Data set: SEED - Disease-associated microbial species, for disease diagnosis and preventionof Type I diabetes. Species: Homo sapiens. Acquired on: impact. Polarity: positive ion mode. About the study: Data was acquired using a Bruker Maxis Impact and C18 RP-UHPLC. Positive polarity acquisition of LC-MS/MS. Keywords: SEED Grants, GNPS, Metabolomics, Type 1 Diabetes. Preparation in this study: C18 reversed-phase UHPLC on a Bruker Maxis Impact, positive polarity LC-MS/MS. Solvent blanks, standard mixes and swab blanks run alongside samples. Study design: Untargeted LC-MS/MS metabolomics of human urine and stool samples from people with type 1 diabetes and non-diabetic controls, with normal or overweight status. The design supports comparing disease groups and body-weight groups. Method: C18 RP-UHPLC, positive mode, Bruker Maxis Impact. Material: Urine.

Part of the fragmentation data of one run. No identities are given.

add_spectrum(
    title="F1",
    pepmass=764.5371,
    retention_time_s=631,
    moz=[745.191, 744.857, 764.540, 745.526, 745.859, 761.776, 762.027, 761.522, 762.276, 746.193, 762.525, 751.018, 226.953, 750.519, 750.773, 746.526, 762.777, 216.924, 751.256, 158.966, 438.296, 729.005, 763.024, 745.055, 744.749, 745.603, 745.737, 728.756, 90.979, 728.507, 751.517, 352.902, 525.361, 496.337, 554.383, 506.349],
    RelativeIntensity=[100, 84, 65, 63, 26, 20, 18, 14, 13, 10, 8, 6, 6, 5, 5, 3, 3, 2, 2, 2, 2, 2, 2, 2, 2, 2, 1, 1, 1, 1, 1, 1, 1, 1, 1, 1]
)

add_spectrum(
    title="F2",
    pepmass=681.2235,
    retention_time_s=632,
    moz=[681.223, 365.141, 337.110, 366.146, 226.954, 679.466, 678.461, 678.657, 679.614, 216.925, 338.110, 158.965, 666.212, 678.862, 679.066, 610.095, 678.265, 678.594, 666.720, 677.712, 467.813, 664.629, 666.467, 554.381, 649.943],
    RelativeIntensity=[100, 91, 55, 21, 17, 16, 15, 9, 8, 7, 7, 7, 7, 7, 7, 5, 5, 5, 5, 4, 4, 4, 4, 4, 3]
)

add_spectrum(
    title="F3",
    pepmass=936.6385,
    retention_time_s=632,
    moz=[903.140, 902.639, 903.641, 904.144, 904.643, 226.954, 905.136, 903.000, 158.964, 915.308, 903.934, 902.455, 904.024, 902.809, 933.152, 430.918, 902.930, 744.851, 903.876, 903.292, 903.432, 706.785, 903.752, 764.548],
    RelativeIntensity=[100, 100, 62, 31, 6, 4, 2, 2, 2, 2, 2, 2, 2, 1, 1, 1, 1, 1, 1, 1, 1, 1, 1, 1]
)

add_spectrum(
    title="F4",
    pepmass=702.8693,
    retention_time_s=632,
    moz=[226.955, 158.965, 362.928, 365.138, 90.977, 430.919, 700.484, 699.479, 294.942, 699.709, 609.756, 699.424, 129.992, 699.266, 689.870, 686.479, 699.077, 609.413, 700.714, 699.983, 525.860, 583.913, 700.981],
    RelativeIntensity=[100, 26, 14, 12, 10, 7, 6, 6, 5, 5, 5, 4, 4, 4, 4, 4, 4, 3, 3, 3, 3, 3, 3]
)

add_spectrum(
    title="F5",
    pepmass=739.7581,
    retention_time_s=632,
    moz=[739.762, 438.294, 467.318, 409.275, 525.359, 496.337, 380.252, 737.510, 554.383, 438.796, 467.816, 496.838, 525.862, 447.300, 389.259, 583.406, 409.776, 186.126, 351.231, 679.470, 554.883, 612.427, 736.505, 265.967, 563.385, 117.091, 583.902, 505.342, 313.203, 175.135, 233.176, 371.246, 157.107, 621.432, 380.753, 468.319],
    RelativeIntensity=[100, 59, 56, 56, 52, 46, 45, 39, 37, 36, 33, 30, 29, 29, 29, 28, 26, 23, 23, 23, 22, 20, 20, 18, 17, 17, 17, 16, 15, 15, 14, 14, 14, 13, 13, 13]
)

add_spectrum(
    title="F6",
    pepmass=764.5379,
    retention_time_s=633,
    moz=[764.539, 745.191, 744.858, 745.526, 745.862, 761.774, 762.024, 762.278, 761.525, 746.197, 762.527, 750.772, 226.953, 751.022, 750.518, 746.526, 762.772, 751.270, 216.926, 409.272, 728.755, 751.509, 728.030, 438.289, 525.360, 763.025, 744.995, 389.258, 744.706, 729.516, 467.312, 158.963, 90.979, 218.927, 496.340, 761.610],
    RelativeIntensity=[100, 94, 84, 60, 28, 27, 23, 16, 15, 10, 8, 8, 7, 6, 5, 4, 4, 3, 2, 2, 2, 2, 2, 2, 2, 2, 2, 2, 2, 2, 2, 1, 1, 1, 1, 1]
)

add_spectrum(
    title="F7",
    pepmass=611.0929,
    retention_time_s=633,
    moz=[609.423, 611.093],
    RelativeIntensity=[100, 2]
)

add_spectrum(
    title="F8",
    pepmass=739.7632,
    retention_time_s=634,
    moz=[739.761, 438.295, 496.337, 409.272, 467.318, 525.359, 380.252, 554.378, 737.512, 438.795, 409.774, 496.839, 447.298, 467.818, 117.092, 621.424, 186.127, 389.258, 525.864, 554.887, 351.234, 505.340, 583.401, 583.908, 226.956, 265.965, 736.503, 679.472, 612.426, 380.751, 371.247, 612.925, 313.201, 429.286, 563.382, 322.209],
    RelativeIntensity=[100, 56, 53, 47, 46, 42, 36, 34, 28, 26, 26, 25, 25, 22, 20, 20, 20, 20, 20, 19, 19, 16, 15, 15, 15, 15, 15, 15, 14, 14, 13, 13, 13, 13, 12, 12]
)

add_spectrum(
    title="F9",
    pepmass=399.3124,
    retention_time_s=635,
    moz=[399.313, 129.990, 397.292, 396.464],
    RelativeIntensity=[100, 11, 6, 2]
)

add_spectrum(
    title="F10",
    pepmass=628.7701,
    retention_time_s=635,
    moz=[628.770, 609.424, 609.758, 610.093, 610.423, 226.954, 158.968, 218.923, 447.300, 90.977, 609.676, 409.779, 438.289, 563.382, 610.762, 389.259, 626.934, 380.252, 626.521, 610.028],
    RelativeIntensity=[100, 30, 28, 17, 5, 4, 3, 2, 1, 1, 1, 1, 1, 1, 1, 1, 1, 1, 1, 1]
)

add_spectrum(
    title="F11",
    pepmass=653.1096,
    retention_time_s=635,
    moz=[337.110, 628.770, 629.104, 653.111, 629.438, 338.114, 609.425, 226.953, 651.453, 629.779, 609.760, 610.093, 158.966, 628.443, 339.115, 610.417, 243.944, 628.102, 345.193, 649.940, 651.568, 337.044, 629.031, 107.967, 90.979, 461.280, 242.929, 651.198, 409.275],
    RelativeIntensity=[100, 42, 38, 37, 23, 23, 17, 15, 12, 11, 11, 8, 8, 7, 5, 5, 4, 4, 3, 3, 3, 3, 3, 2, 2, 2, 2, 2, 2]
)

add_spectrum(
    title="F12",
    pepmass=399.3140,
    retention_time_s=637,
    moz=[399.314, 129.989, 397.329, 397.295, 396.457, 261.113],
    RelativeIntensity=[100, 10, 3, 2, 2, 2]
)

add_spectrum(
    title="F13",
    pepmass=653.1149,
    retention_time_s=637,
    moz=[337.109, 629.105, 628.769, 653.111, 629.439, 226.954, 651.449, 338.116, 629.770, 609.756, 628.099, 337.049, 628.431, 651.569, 158.964, 609.421, 243.943, 630.103, 90.977, 610.097, 273.167, 339.113, 610.441, 345.193, 630.445, 650.601, 651.383, 629.340, 628.936, 629.911],
    RelativeIntensity=[100, 83, 78, 41, 40, 18, 17, 13, 12, 7, 5, 5, 5, 5, 5, 5, 5, 4, 4, 4, 3, 3, 2, 2, 2, 2, 2, 2, 2, 2]
)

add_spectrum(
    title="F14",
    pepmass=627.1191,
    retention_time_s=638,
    moz=[226.954, 216.926, 505.345, 624.040, 158.966, 609.760, 389.254, 609.426, 563.383, 409.272, 447.298, 621.429, 438.297, 438.796, 467.312, 331.212, 90.978, 313.207, 380.250, 175.136, 342.227, 624.567],
    RelativeIntensity=[100, 50, 44, 41, 40, 36, 32, 29, 29, 28, 27, 25, 25, 25, 21, 19, 18, 17, 16, 15, 15, 15]
)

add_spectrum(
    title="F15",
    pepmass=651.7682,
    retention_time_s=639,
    moz=[628.771, 629.105, 337.110, 629.439, 629.772, 338.113, 630.112, 226.956, 628.441, 630.435, 628.096, 648.948, 648.690, 648.449, 158.965, 649.437, 649.677, 649.196, 649.579, 649.934, 243.946, 90.977, 339.117, 628.875, 630.062, 174.939, 628.947, 628.264, 438.290],
    RelativeIntensity=[100, 84, 66, 61, 28, 17, 10, 7, 4, 4, 4, 4, 4, 3, 3, 3, 3, 3, 2, 2, 2, 2, 2, 2, 2, 2, 1, 1, 1]
)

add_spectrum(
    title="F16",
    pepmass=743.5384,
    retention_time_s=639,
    moz=[740.011, 740.261, 740.512, 739.763, 728.503, 729.003, 728.754, 226.954, 740.759, 729.253, 409.272, 467.319, 438.299, 679.474, 729.503, 265.965, 447.298, 741.002, 740.175, 525.358, 739.504, 739.842, 496.840, 621.424, 496.334, 389.258, 741.259, 741.748, 583.397, 438.797, 737.511, 740.840],
    RelativeIntensity=[100, 78, 54, 39, 28, 26, 24, 22, 21, 15, 13, 13, 11, 11, 11, 11, 10, 10, 10, 9, 9, 9, 9, 9, 8, 8, 8, 7, 7, 7, 7, 7]
)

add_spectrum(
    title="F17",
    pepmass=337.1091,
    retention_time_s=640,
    moz=[337.108, 335.188],
    RelativeIntensity=[100, 12]
)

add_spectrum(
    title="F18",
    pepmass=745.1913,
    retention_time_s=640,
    moz=[745.191, 728.753, 729.006, 226.956, 729.251, 467.317, 728.503, 737.511, 438.290, 265.966, 447.300, 525.354, 742.774, 496.340, 389.262, 505.343, 467.816, 409.777, 742.710, 679.465, 409.272, 525.858, 380.250, 743.502],
    RelativeIntensity=[100, 3, 2, 2, 1, 1, 1, 1, 1, 1, 1, 1, 1, 1, 1, 1, 1, 1, 1, 1, 1, 1, 1, 1]
)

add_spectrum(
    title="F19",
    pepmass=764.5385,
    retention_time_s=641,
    moz=[764.539, 744.858, 745.191, 745.525, 761.778, 762.025, 761.522, 762.274, 745.864, 762.522, 226.955, 750.770, 467.316, 751.020, 438.297, 746.194, 750.520, 762.777, 525.360, 729.008, 380.249, 728.503, 409.275, 612.420, 728.760, 496.333, 679.470, 409.778, 496.839, 751.519, 751.268, 467.814],
    RelativeIntensity=[100, 12, 11, 9, 7, 7, 5, 5, 3, 3, 3, 2, 2, 2, 2, 2, 2, 1, 1, 1, 1, 1, 1, 1, 1, 1, 1, 1, 1, 1, 1, 1]
)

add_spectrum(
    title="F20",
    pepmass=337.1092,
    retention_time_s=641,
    moz=[337.110, 335.182, 335.236],
    RelativeIntensity=[100, 11, 4]
)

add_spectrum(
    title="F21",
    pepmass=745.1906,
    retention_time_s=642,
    moz=[745.192, 728.754, 729.006, 728.508, 729.249, 265.963, 226.954, 409.273, 467.319, 496.337, 438.293, 737.516, 525.362, 467.823, 729.506, 629.101, 447.301, 742.514, 679.466, 158.966, 628.762, 583.406, 117.093, 496.836, 505.343],
    RelativeIntensity=[100, 3, 3, 2, 2, 2, 2, 1, 1, 1, 1, 1, 1, 1, 1, 1, 1, 1, 1, 1, 1, 1, 1, 1, 1]
)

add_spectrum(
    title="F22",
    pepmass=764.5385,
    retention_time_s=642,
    moz=[764.540, 745.192, 744.859, 761.775, 762.025, 745.528, 761.523, 762.276, 762.522, 745.863, 226.954, 750.766, 751.022, 438.297, 496.340, 467.317, 751.269, 750.513, 409.276, 158.966, 554.387, 729.250, 447.304, 525.361, 467.824, 380.251, 746.196, 728.763, 216.925, 762.766, 563.382, 737.516, 583.906],
    RelativeIntensity=[100, 9, 8, 7, 6, 6, 4, 3, 2, 2, 2, 2, 1, 1, 1, 1, 1, 1, 1, 1, 1, 1, 1, 1, 1, 1, 1, 1, 1, 1, 1, 1, 1]
)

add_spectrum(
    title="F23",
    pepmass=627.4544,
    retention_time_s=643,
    moz=[447.299, 389.257, 621.427, 505.340, 563.383, 409.275, 226.953, 438.295, 467.315, 380.252, 622.431, 409.776, 496.338, 371.247, 351.229, 216.926, 158.964, 313.203, 186.127, 438.792, 525.359],
    RelativeIntensity=[100, 97, 89, 86, 58, 57, 57, 52, 49, 43, 40, 36, 33, 32, 32, 29, 28, 28, 28, 28, 25]
)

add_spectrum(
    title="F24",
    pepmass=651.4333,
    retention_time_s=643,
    moz=[629.104, 628.771, 629.440, 629.773, 337.110, 630.108, 338.111, 648.449, 226.956, 628.680, 630.445, 648.113, 628.090, 628.422, 629.599],
    RelativeIntensity=[100, 78, 56, 21, 16, 7, 4, 3, 2, 2, 2, 2, 1, 1, 1]
)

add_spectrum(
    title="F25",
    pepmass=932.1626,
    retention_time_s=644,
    moz=[932.162, 930.646, 226.953, 679.467, 795.552, 621.421, 737.508, 175.136, 853.595, 563.381, 389.258, 447.300, 117.093, 929.979, 186.127, 796.551],
    RelativeIntensity=[100, 1, 1, 1, 1, 1, 1, 1, 1, 1, 1, 1, 1, 1, 1, 1]
)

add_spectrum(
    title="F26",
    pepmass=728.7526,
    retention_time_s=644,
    moz=[728.756, 725.499, 226.954, 725.837, 725.694, 726.492, 716.480, 716.677, 265.965, 716.287, 724.997, 725.296, 726.168, 691.984, 216.925, 628.774, 699.077, 725.241, 218.924, 717.486, 158.967, 692.232, 716.886, 726.829, 438.298, 496.342, 525.358, 129.990, 726.251, 706.825, 698.885],
    RelativeIntensity=[100, 21, 14, 14, 8, 8, 8, 7, 7, 5, 5, 5, 5, 5, 4, 4, 4, 4, 4, 4, 4, 4, 4, 3, 3, 3, 3, 3, 3, 3, 3]
)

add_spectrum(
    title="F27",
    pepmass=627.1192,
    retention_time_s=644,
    moz=[621.426, 447.300, 505.341, 389.256, 226.954, 563.383, 409.270, 438.294, 467.313, 380.251, 496.337, 216.924, 117.092, 158.965, 313.202, 175.134, 331.211, 371.244, 467.816, 525.357, 157.104, 622.434, 429.290, 438.796],
    RelativeIntensity=[100, 84, 70, 68, 66, 66, 56, 53, 50, 47, 38, 36, 35, 31, 29, 28, 28, 27, 27, 27, 25, 25, 24, 23]
)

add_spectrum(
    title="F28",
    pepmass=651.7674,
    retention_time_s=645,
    moz=[628.770, 629.104, 629.439, 629.771, 337.109, 630.106, 648.452, 630.439, 338.114, 648.784, 226.954, 628.433, 648.120, 628.844, 649.123, 648.700, 628.105, 158.966, 649.459, 629.690, 628.949],
    RelativeIntensity=[100, 100, 65, 32, 19, 12, 5, 4, 4, 3, 3, 2, 2, 2, 2, 1, 1, 1, 1, 1, 1]
)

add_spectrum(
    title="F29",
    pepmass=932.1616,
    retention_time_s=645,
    moz=[932.161, 226.954, 505.347, 563.384, 737.505, 795.558, 175.133, 447.308, 679.469],
    RelativeIntensity=[100, 1, 1, 1, 1, 1, 1, 1, 1]
)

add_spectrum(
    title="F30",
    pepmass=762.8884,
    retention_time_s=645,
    moz=[744.857, 745.194, 745.528, 226.954, 496.334, 750.765, 216.925, 751.021, 554.376, 467.315, 737.516, 438.289, 505.339, 679.471, 750.516, 409.271, 447.298, 728.755, 612.417, 554.876, 745.862, 352.903, 729.007, 273.193, 621.431, 525.360, 496.839, 563.382, 583.406],
    RelativeIntensity=[100, 91, 57, 54, 44, 39, 34, 32, 29, 29, 29, 27, 27, 26, 26, 23, 23, 23, 22, 18, 18, 17, 17, 16, 16, 16, 16, 16, 16]
)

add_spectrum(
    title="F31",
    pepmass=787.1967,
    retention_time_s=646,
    moz=[764.539, 764.204, 764.873, 765.205, 765.544, 783.538, 226.953, 765.879, 785.205, 784.867, 744.859, 750.767, 784.036, 745.189, 785.534, 783.779, 751.018, 773.035, 772.786, 783.878, 751.265, 766.219, 750.519, 773.526, 243.946, 745.518, 772.522, 776.036, 764.737, 763.526, 158.966, 763.743, 751.512, 765.433, 772.123, 764.406],
    RelativeIntensity=[100, 97, 73, 40, 16, 6, 6, 6, 4, 4, 3, 3, 3, 3, 3, 2, 2, 2, 2, 2, 2, 2, 2, 2, 2, 2, 2, 2, 2, 2, 2, 1, 1, 1, 1, 1]
)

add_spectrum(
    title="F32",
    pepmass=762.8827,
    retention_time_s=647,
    moz=[226.953, 745.193, 744.855, 467.319, 745.524, 750.764, 216.925, 409.773, 554.374, 409.273, 737.510, 438.294, 496.335, 525.861, 751.018, 679.471, 389.257, 438.796, 583.402, 525.358, 117.091, 496.834, 467.817, 759.511],
    RelativeIntensity=[100, 85, 83, 61, 54, 45, 44, 43, 42, 41, 39, 39, 35, 34, 34, 34, 33, 32, 32, 31, 29, 26, 25, 24]
)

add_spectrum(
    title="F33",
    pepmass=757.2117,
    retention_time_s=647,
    moz=[739.764, 754.517, 467.315, 739.505, 409.271, 525.357, 496.335, 380.250, 438.295, 226.955, 740.006, 754.767, 389.256, 740.257, 754.028, 467.818, 755.022, 755.512, 754.187, 754.277, 496.838, 447.302, 554.880, 583.407, 525.862, 216.924, 754.854, 740.509, 438.797, 612.423, 754.717, 117.092, 641.446, 755.258, 371.245, 755.192],
    RelativeIntensity=[100, 88, 78, 78, 76, 76, 75, 69, 68, 66, 66, 58, 51, 50, 50, 49, 48, 48, 46, 46, 46, 42, 39, 39, 36, 35, 33, 33, 33, 31, 30, 30, 29, 29, 27, 27]
)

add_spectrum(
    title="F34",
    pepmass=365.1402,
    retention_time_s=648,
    moz=[90.977, 365.140, 158.966, 226.956, 161.021],
    RelativeIntensity=[100, 85, 58, 22, 5]
)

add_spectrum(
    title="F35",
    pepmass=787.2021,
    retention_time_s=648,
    moz=[764.538, 764.204, 764.873, 765.205, 765.540, 226.953, 765.866, 785.205, 750.765, 772.526, 766.211, 783.786, 784.871, 764.063, 764.777, 783.528, 751.269, 744.858, 776.034, 772.783, 784.291, 764.003, 764.387, 785.544, 784.033, 750.509, 773.272, 751.527, 763.866, 745.857, 751.013, 486.270, 784.533, 784.220, 763.527, 773.031],
    RelativeIntensity=[100, 98, 68, 39, 17, 5, 4, 4, 3, 3, 2, 2, 2, 2, 2, 2, 2, 2, 2, 2, 2, 2, 2, 2, 2, 2, 2, 2, 1, 1, 1, 1, 1, 1, 1, 1]
)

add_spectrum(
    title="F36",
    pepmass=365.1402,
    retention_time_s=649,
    moz=[90.977, 365.140, 158.966, 226.955, 243.101, 105.035],
    RelativeIntensity=[100, 97, 59, 33, 8, 4]
)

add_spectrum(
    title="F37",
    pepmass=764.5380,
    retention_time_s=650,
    moz=[764.538, 762.024, 761.775, 761.520, 745.192, 744.857, 438.294, 762.276, 467.315, 745.522, 496.336, 226.954, 525.360, 380.254, 762.524, 409.271, 737.511, 750.767, 467.818, 583.403, 447.295, 496.840, 554.381, 750.516, 525.855, 751.266],
    RelativeIntensity=[100, 2, 2, 2, 1, 1, 1, 1, 1, 1, 1, 1, 1, 1, 1, 1, 1, 1, 1, 1, 1, 1, 1, 1, 1, 1]
)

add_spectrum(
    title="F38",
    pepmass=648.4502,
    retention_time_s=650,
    moz=[648.452, 628.769, 629.104, 629.437, 337.108, 629.772, 630.108, 226.953, 338.114, 158.967, 629.695, 628.658, 389.255, 629.233, 129.988, 447.301, 629.268, 628.979, 117.095, 629.319, 628.907],
    RelativeIntensity=[100, 62, 59, 29, 20, 11, 4, 4, 3, 1, 1, 1, 1, 1, 1, 1, 1, 1, 1, 1, 1]
)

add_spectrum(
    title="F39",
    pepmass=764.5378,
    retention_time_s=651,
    moz=[764.538, 761.774, 762.020, 761.522, 467.311, 525.358, 409.269, 438.291, 226.952, 762.277, 745.189, 496.335, 737.511, 467.818, 750.767, 554.383, 679.467, 447.298, 744.857, 496.836, 505.336, 525.860, 751.020],
    RelativeIntensity=[100, 1, 1, 1, 1, 1, 1, 1, 1, 1, 1, 1, 1, 1, 1, 1, 1, 1, 1, 1, 1, 1, 1]
)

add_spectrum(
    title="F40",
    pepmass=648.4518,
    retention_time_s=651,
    moz=[648.451, 628.770, 629.103, 629.439, 337.108, 629.770, 338.115, 630.111, 226.953, 447.294, 389.254, 158.968, 409.271, 467.316, 438.290, 380.249, 525.362, 621.423, 628.966, 496.335, 630.445, 467.817],
    RelativeIntensity=[100, 26, 24, 13, 12, 6, 2, 2, 2, 1, 1, 1, 1, 1, 1, 1, 1, 1, 1, 1, 1, 1]
)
